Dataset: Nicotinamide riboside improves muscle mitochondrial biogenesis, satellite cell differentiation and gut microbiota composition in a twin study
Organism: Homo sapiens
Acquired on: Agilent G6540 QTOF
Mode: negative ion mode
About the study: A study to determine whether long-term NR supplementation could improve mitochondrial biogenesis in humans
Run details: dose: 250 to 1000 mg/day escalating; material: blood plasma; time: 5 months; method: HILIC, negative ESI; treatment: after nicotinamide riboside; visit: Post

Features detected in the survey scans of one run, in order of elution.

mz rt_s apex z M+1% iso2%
380.996 287 1.0e3 - - -
482.999 287 9.9e2 - - -
378.996 287 9.7e2 - - -
294.987 288 1.4e3 - - -
318.986 288 1.3e3 - - -
440.995 288 1.2e3 - - -
618.990 288 1.0e3 - - -
625.000 288 1.0e3 - - -
641.003 288 9.6e2 - - -
356.996 288 1.3e3 - - -
437.001 288 1.2e3 - - -
421.001 288 1.1e3 - - -
614.998 288 9.6e2 - - -
350.993 289 1.5e3 - - -
510.881 289 1.2e3 - - -
230.987 289 1.1e3 - - -
408.994 290 1.4e3 - - -
452.997 290 1.1e3 - - -
368.991 290 1.4e3 - - -
390.998 290 1.4e3 - - -
474.994 290 1.1e3 - - -
523.001 290 1.1e3 - - -
494.992 290 1.1e3 - - -
406.996 290 1.1e3 - - -
374.990 291 1.5e3 - - -
578.869 291 1.1e3 - - -
370.993 291 9.9e2 - - -
444.984 292 1.0e3 - - -
651.005 292 9.5e2 - - -
410.990 293 1.1e3 - - -
388.997 293 1.1e3 - - -
226.995 293 1.0e3 - - -
386.990 293 1.0e3 - - -
338.997 293 9.8e2 - - -
598.995 293 1.0e3 - - -
506.992 293 9.8e2 - - -
518.994 294 1.3e3 - - -
408.990 294 1.1e3 - - -
668.999 294 1.0e3 - - -
490.993 295 1.1e3 - - -
